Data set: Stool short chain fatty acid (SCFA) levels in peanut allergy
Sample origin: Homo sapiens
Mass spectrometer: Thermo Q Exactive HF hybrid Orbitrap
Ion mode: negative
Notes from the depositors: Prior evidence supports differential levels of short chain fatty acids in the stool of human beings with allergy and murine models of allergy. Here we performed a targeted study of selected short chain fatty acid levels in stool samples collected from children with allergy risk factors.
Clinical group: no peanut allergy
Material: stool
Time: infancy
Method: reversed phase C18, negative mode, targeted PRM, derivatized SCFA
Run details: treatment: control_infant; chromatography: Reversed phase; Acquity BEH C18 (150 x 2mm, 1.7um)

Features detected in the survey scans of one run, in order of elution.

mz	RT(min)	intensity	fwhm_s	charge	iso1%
431.1329	10.03	4.8e3	3	-	-
415.8673	10.03	5.3e3	3	-	-
207.9186	10.03	5.3e3	6	-	-
445.8323	10.03	5.0e3	3	-	-
235.9913	10.03	1.3e4	3	-	-
339.9088	10.03	4.9e3	4	-	-
190.9484	10.05	1.9e4	6	-	-
191.9313	10.05	6.6e3	39	-	-
255.8224	10.05	4.9e3	30	-	-
289.8907	10.05	4.8e3	12	-	-
360.9750	10.06	5.3e3	20	-	-
342.8219	10.06	1.1e4	5	-	-
345.1724	10.06	4.6e3	3	-	-
210.0962	10.07	2.8e4	4	-	-
338.8263	10.07	1.2e4	5	-	-
340.8242	10.07	2.6e4	6	-	-
174.9964	10.07	1.9e4	8	-	-
235.9906	10.07	1.3e4	3	-	-
181.0163	10.07	9.6e3	6	-	-
256.9395	10.07	7.5e3	11	-	-
256.1022	10.07	6.9e3	5	-	-
243.0109	10.07	5.4e3	22	-	-
207.9844	10.07	4.7e3	10	-	-
217.9281	10.08	2.5e4	3	-	-
441.1174	10.08	1.8e4	3	-	-
212.0199	10.08	5.1e3	13	-	-
249.9051	10.08	5.1e3	24	-	-
215.9301	10.08	2.3e4	3	-	-
174.9139	10.09	1.9e4	2	-	-
368.1147	10.09	6.1e3	3	-	-
189.0529	10.09	4.9e3	19	-	-
355.1592	10.09	4.7e3	4	-	-
393.0810	10.09	8.5e3	3	-	-
211.0552	10.09	6.7e3	4	-	-
227.0422	10.09	6.4e3	4	-	-
280.9386	10.09	5.8e3	5	-	-
366.0618	10.09	5.0e3	2	-	-
227.9668	10.09	4.9e3	45	-	-
215.0098	10.10	1.9e4	1	-	-
174.9975	10.10	1.7e4	1	-	-
165.0430	10.10	1.1e4	3	-	-
341.0955	10.10	8.3e3	2	-	-
366.8880	10.10	6.4e3	17	-	-
183.9127	10.10	5.4e3	22	-	-
385.8807	10.10	4.9e3	2	-	-
171.0195	10.10	4.8e3	8	-	-
180.9306	10.10	7.5e3	3	-	-
214.9485	10.10	4.9e3	6	-	-
415.8675	10.11	6.6e3	8	-	-
182.8962	10.11	6.4e3	33	-	-
301.9348	10.11	6.1e3	28	-	-
159.9384	10.11	5.3e3	3	-	-
364.8786	10.11	4.7e3	5	-	-
188.9511	10.12	2.2e4	5	-	-
278.1881	10.12	6.7e3	25	-	-
411.8554	10.12	6.2e3	16	-	-
316.8751	10.12	5.0e3	9	-	-
466.8748	10.12	4.9e3	8	-	-
311.8524	10.12	4.8e3	28	-	-
336.8565	10.12	4.8e3	3	-	-
234.1582	10.12	4.7e3	9	-	-
199.8992	10.12	8.9e3	17	-	-
361.9553	10.12	6.7e3	3	-	-
401.8831	10.12	5.2e3	14	-	-
339.9124	10.13	7.9e3	12	-	-
235.9900	10.13	1.2e4	5	-	-
355.8559	10.13	5.4e3	52	-	-
410.8132	10.13	5.0e3	17	-	-
278.9715	10.13	4.9e3	7	-	-
220.9128	10.13	4.9e3	6	-	-
207.9185	10.13	4.7e3	2	-	-
228.9603	10.14	4.8e3	25	-	-
492.8065	10.15	4.9e3	9	-	-
394.9766	10.16	7.7e3	28	-	-
223.9021	10.16	7.3e3	18	-	-
284.9324	10.16	5.1e3	16	-	-
341.1972	10.16	4.9e3	2	-	-
174.9143	10.17	2.0e4	9	-	-
471.1642	10.17	1.0e4	2	-	-
180.9293	10.17	9.8e3	9	-	-
339.9113	10.17	7.4e3	2	-	-
225.1496	10.17	4.9e3	8	-	-
215.0097	10.17	1.7e4	2	-	-
235.8616	10.17	1.3e4	11	-	-
210.9290	10.17	4.8e3	4	-	-
169.0500	10.17	4.6e3	2	-	-
301.0583	10.17	1.5e4	3	-	-
169.0864	10.18	1.2e4	9	-	-
363.8765	10.18	6.3e3	19	-	-
179.8918	10.18	4.9e3	5	-	-
317.1088	10.18	1.0e4	3	-	-
199.8988	10.18	7.6e3	29	-	-
256.1921	10.18	6.0e3	2	-	-
176.8836	10.18	4.8e3	20	-	-
443.0965	10.19	5.7e3	4	-	-
239.0149	10.19	5.6e3	12	-	-
172.9820	10.19	5.3e3	15	-	-
325.1485	10.19	4.7e3	7	-	-
165.0550	10.20	1.5e4	8	-	-
339.9104	10.20	7.5e3	8	-	-
187.8732	10.20	5.3e3	13	-	-
205.0868	10.20	1.1e4	7	-	-
156.8948	10.21	5.4e3	3	-	-
354.8961	10.21	5.3e3	4	-	-
194.9664	10.21	5.1e3	6	-	-
288.9150	10.21	5.2e3	20	-	-
206.0569	10.22	2.7e4	3	-	-
261.9145	10.22	5.3e3	11	-	-
311.8524	10.22	5.2e3	18	-	-
269.0533	10.22	4.9e3	1	-	-
162.8928	10.22	5.1e3	13	-	-
257.8195	10.23	5.2e3	14	-	-
276.9226	10.23	4.9e3	7	-	-
210.9369	10.23	5.3e3	9	-	-
433.8375	10.23	5.4e3	45	-	-
202.9607	10.23	4.9e3	31	-	-
415.8674	10.24	4.8e3	8	-	-
327.1641	10.24	7.2e3	27	-	-
323.9387	10.25	5.5e3	45	-	-
154.9180	10.25	5.3e3	6	-	-
174.9970	10.25	1.8e4	3	-	-
161.0350	10.25	1.8e4	3	-	-
235.9911	10.25	1.2e4	3	-	-
334.9119	10.25	5.4e3	28	-	-
420.8604	10.25	5.1e3	10	-	-
181.0163	10.26	8.6e3	3	-	-
338.1920	10.26	4.7e3	3	-	-
174.9148	10.27	2.0e4	2	-	-
235.8617	10.27	1.3e4	2	-	-
180.9298	10.27	9.3e3	6	-	-
335.1731	10.27	6.9e3	2	-	-
324.9431	10.27	5.4e3	16	-	-
434.8741	10.27	4.7e3	2	-	-
158.0145	10.27	4.6e3	2	-	-
160.8414	10.28	5.6e3	11	-	-
217.9628	10.28	1.0e4	3	-	-
309.8705	10.28	6.1e3	10	-	-
267.8871	10.28	4.6e3	6	-	-
318.0927	10.29	2.6e4	3	1	18
339.9123	10.29	9.3e3	8	-	-
275.9065	10.29	6.1e3	51	-	-
174.9968	10.29	1.8e4	3	-	-
235.9910	10.29	1.2e4	2	-	-
181.0161	10.29	8.5e3	3	-	-
243.0116	10.29	4.9e3	5	-	-
381.0887	10.30	8.9e3	3	-	-
211.0974	10.30	5.8e3	39	-	-
272.9446	10.30	5.8e3	68	-	-
187.8732	10.30	5.2e3	7	-	-
355.8936	10.30	4.7e3	6	-	-
315.0741	10.30	1.3e4	3	-	-
378.0698	10.30	6.0e3	3	-	-
308.1257	10.30	5.4e3	2	-	-
174.9148	10.31	1.9e4	3	-	-
215.0097	10.31	1.8e4	4	-	-
235.8626	10.31	1.3e4	4	-	-
164.8969	10.31	5.6e3	14	-	-
323.1154	10.32	6.5e3	2	-	-
222.9837	10.33	5.3e3	15	-	-
221.0819	10.34	5.3e3	4	-	-
326.8550	10.34	5.2e3	24	-	-
274.8860	10.34	4.9e3	1	-	-
244.1543	10.35	4.6e3	4	-	-
212.0199	10.35	5.3e3	40	-	-
287.9132	10.35	5.2e3	22	-	-
380.9235	10.35	4.8e3	16	-	-
241.1447	10.35	6.2e3	9	-	-
174.9967	10.36	1.9e4	6	-	-
235.9906	10.36	1.3e4	6	-	-
181.0159	10.36	9.3e3	6	-	-
243.0110	10.36	5.2e3	6	-	-
327.2183	10.36	1.2e4	3	-	-
329.2341	10.36	9.1e3	3	-	-
215.0513	10.37	2.5e4	6	1	21
261.1893	10.37	8.3e3	4	-	-
363.8894	10.37	5.2e3	7	-	-
207.9186	10.37	5.1e3	4	-	-
360.9749	10.37	5.1e3	19	-	-
199.1337	10.38	7.2e3	8	-	-
173.1179	10.39	1.5e4	6	-	-
379.0806	10.39	1.4e4	2	-	-
285.2077	10.39	5.5e3	6	-	-
442.0763	10.39	5.4e3	2	-	-
250.0472	10.39	5.3e3	2	-	-
196.9466	10.40	9.0e3	26	-	-
253.9039	10.41	4.8e3	4	-	-
174.9142	10.41	1.9e4	4	-	-
235.8617	10.41	1.3e4	7	-	-
180.9294	10.41	9.5e3	7	-	-
355.8623	10.41	5.1e3	4	-	-
210.9301	10.41	4.9e3	3	-	-
179.8918	10.41	4.7e3	8	-	-
217.1445	10.42	8.4e3	8	-	-
191.9306	10.42	5.1e3	6	-	-
415.8675	10.42	4.8e3	11	-	-
493.2253	10.43	8.8e3	2	-	-
280.9386	10.43	5.1e3	4	-	-
385.0914	10.44	4.9e3	2	-	-
174.9146	10.45	1.8e4	3	-	-
327.2183	10.45	1.3e4	3	-	-
421.0680	10.45	5.6e3	1	-	-
339.9122	10.45	9.1e3	6	-	-
397.1169	10.45	8.9e3	3	-	-
366.8880	10.46	4.9e3	14	-	-
261.9145	10.46	4.8e3	17	-	-
167.8361	10.46	4.6e3	5	-	-
221.0819	10.46	1.2e4	5	-	-
447.1280	10.46	1.1e4	3	-	-
325.1486	10.46	8.2e3	8	-	-
235.9885	10.46	6.1e3	2	-	-
489.8305	10.46	5.5e3	52	-	-
309.8706	10.47	4.6e3	9	-	-
397.8266	10.48	5.0e3	9	-	-
235.8635	10.49	9.4e3	2	-	-
339.9118	10.49	7.9e3	3	-	-
475.8606	10.49	5.4e3	39	-	-
222.8859	10.49	5.3e3	60	-	-
174.9969	10.50	2.0e4	8	-	-
235.9904	10.50	1.3e4	4	-	-
181.0161	10.50	9.1e3	8	-	-
199.8984	10.50	7.1e3	24	-	-
243.0112	10.50	5.3e3	18	-	-
253.9039	10.50	5.1e3	22	-	-
207.9844	10.50	5.0e3	29	-	-
225.1497	10.51	4.9e3	6	-	-
339.9122	10.51	8.8e3	5	-	-
242.8752	10.51	6.1e3	5	-	-
301.9348	10.51	5.0e3	15	-	-
162.8928	10.51	4.7e3	8	-	-
210.9297	10.51	4.7e3	5	-	-
313.1485	10.52	1.0e4	5	-	-
277.9069	10.52	5.7e3	23	-	-
284.9324	10.52	5.0e3	30	-	-
171.0195	10.53	5.7e3	2	-	-
157.0863	10.53	4.7e3	3	-	-
177.9517	10.53	5.3e3	8	-	-
174.9141	10.53	1.9e4	3	-	-
235.8621	10.53	1.2e4	6	-	-
261.1893	10.53	6.5e3	3	-	-
180.9294	10.54	9.0e3	7	-	-
154.9180	10.54	4.7e3	16	-	-
174.9970	10.55	1.6e4	2	-	-
249.9050	10.55	4.7e3	3	-	-
283.1014	10.56	1.7e4	4	-	-
411.8555	10.56	6.1e3	33	-	-
174.9149	10.57	1.8e4	2	-	-
191.9312	10.57	4.7e3	5	-	-
256.9375	10.57	4.8e3	6	-	-
187.1335	10.58	4.9e3	13	-	-
339.9129	10.59	1.0e4	2	-	-
354.8963	10.59	5.0e3	8	-	-
270.0890	10.60	1.4e4	2	-	-
305.1189	10.61	1.6e4	3	-	-
250.1200	10.61	1.4e4	3	-	-
453.2867	10.61	7.4e3	2	-	-
288.9151	10.61	4.6e3	7	-	-
290.1979	10.61	2.5e4	7	-	-
242.8746	10.61	6.8e3	4	-	-
228.1323	10.61	5.4e3	3	-	-
174.9968	10.62	1.8e4	5	-	-
157.9306	10.62	5.0e3	15	-	-
456.8797	10.62	4.7e3	4	-	-
181.0160	10.62	9.1e3	17	-	-
315.0584	10.62	5.5e3	3	-	-
189.0529	10.62	5.2e3	17	-	-
227.1289	10.63	2.8e4	4	-	-
496.3219	10.63	1.0e4	13	-	-
329.2340	10.63	1.0e4	4	-	-
475.1984	10.64	5.3e3	3	-	-
297.0476	10.64	4.9e3	2	-	-
366.8881	10.65	4.9e3	13	-	-
420.8604	10.65	4.8e3	6	-	-
285.2076	10.65	5.1e3	6	-	-
355.8621	10.65	5.0e3	11	-	-
168.9197	10.66	5.5e3	7	-	-
237.9077	10.66	5.3e3	9	-	-
383.1566	10.66	5.2e3	2	-	-
292.8710	10.66	5.0e3	3	-	-
334.9119	10.66	4.9e3	22	-	-
284.1046	10.66	1.8e4	3	-	-
323.9387	10.66	5.5e3	13	-	-
191.9298	10.66	5.0e3	8	-	-
182.8962	10.67	4.6e3	11	-	-
160.8414	10.68	5.1e3	21	-	-
182.0453	10.69	5.2e3	3	-	-
339.9112	10.69	7.4e3	4	-	-
242.8749	10.69	7.2e3	8	-	-
388.8780	10.69	5.1e3	8	-	-
478.8662	10.69	5.0e3	6	-	-
285.9925	10.69	4.6e3	5	-	-
277.9069	10.70	4.6e3	10	-	-
168.9233	10.70	4.8e3	4	-	-
174.9137	10.71	1.7e4	3	-	-
235.8607	10.71	1.1e4	3	-	-
180.9286	10.71	8.2e3	3	-	-
255.1514	10.71	2.2e4	3	-	-
152.0220	10.71	8.4e3	3	-	-
220.9128	10.71	5.7e3	20	-	-
316.8751	10.71	4.6e3	13	-	-
339.9123	10.72	8.1e3	6	-	-
301.0310	10.73	5.1e3	4	-	-
191.9312	10.74	5.1e3	9	-	-
174.9155	10.74	1.5e4	3	-	-
235.8635	10.74	1.1e4	3	-	-
196.9465	10.74	6.6e3	2	-	-
317.8927	10.75	6.1e3	21	-	-
198.9222	10.75	4.9e3	12	-	-
287.9132	10.75	4.7e3	13	-	-
174.9965	10.75	1.9e4	8	-	-
286.0969	10.75	9.3e3	3	-	-
267.8872	10.75	5.1e3	14	-	-
157.9306	10.75	4.9e3	14	-	-
313.1160	10.76	1.7e4	3	-	-
215.0098	10.76	1.7e4	1	-	-
235.9907	10.76	1.3e4	16	-	-
315.1817	10.76	6.3e3	4	-	-
345.8946	10.77	4.7e3	5	-	-
179.8918	10.78	4.8e3	5	-	-
326.8550	10.79	4.7e3	17	-	-
174.9153	10.80	1.6e4	3	-	-
390.1679	10.80	7.0e3	4	-	-
339.9122	10.81	9.1e3	2	-	-
483.3337	10.83	1.6e4	2	1	29
235.9905	10.83	1.3e4	5	-	-
343.0802	10.83	1.2e4	2	-	-
452.1335	10.83	7.6e3	3	-	-
174.9966	10.84	1.8e4	5	-	-
339.9121	10.84	9.4e3	4	-	-
181.0159	10.84	8.6e3	5	-	-
266.9482	10.84	6.4e3	5	-	-
273.0635	10.84	5.7e3	3	-	-
401.8832	10.84	4.8e3	15	-	-
275.9066	10.84	4.6e3	11	-	-
188.0349	10.84	7.6e3	6	-	-
379.2345	10.84	5.0e3	4	-	-
167.8361	10.84	4.7e3	24	-	-
272.0449	10.85	9.3e3	3	-	-
237.9449	10.85	5.9e3	2	-	-
210.9299	10.85	4.7e3	3	-	-
299.0638	10.85	8.7e3	3	-	-
415.8674	10.85	5.2e3	10	-	-
248.9190	10.85	4.8e3	7	-	-
187.1335	10.86	1.7e4	4	-	-
492.8066	10.86	5.0e3	5	-	-
221.9501	10.86	6.4e3	4	-	-
305.1189	10.87	7.4e3	2	-	-
466.8749	10.87	4.9e3	13	-	-
351.1244	10.87	9.3e3	3	-	-
180.9293	10.87	8.8e3	12	-	-
356.2296	10.87	5.3e3	2	-	-
382.9120	10.87	4.7e3	3	-	-
324.1399	10.88	1.0e4	3	-	-
174.9142	10.88	1.8e4	11	-	-
278.1342	10.88	9.8e3	2	-	-
341.1299	10.88	6.1e3	2	-	-
363.8893	10.88	5.2e3	3	-	-
226.9974	10.90	2.8e4	2	-	-
249.9051	10.90	5.1e3	24	-	-
481.0432	10.90	7.5e3	3	-	-
181.0168	10.90	6.8e3	3	-	-
284.9324	10.90	4.9e3	6	-	-
366.8880	10.91	5.5e3	5	-	-
339.9119	10.91	7.6e3	2	-	-
333.1305	10.92	5.9e3	3	-	-
265.1426	10.93	2.2e4	3	-	-
333.1370	10.93	8.6e3	3	-	-
433.8375	10.95	5.1e3	16	-	-
255.1605	10.96	5.0e3	4	-	-
269.0533	10.96	9.9e3	3	-	-
343.2608	10.97	5.8e3	2	-	-
174.9151	10.98	1.5e4	4	-	-
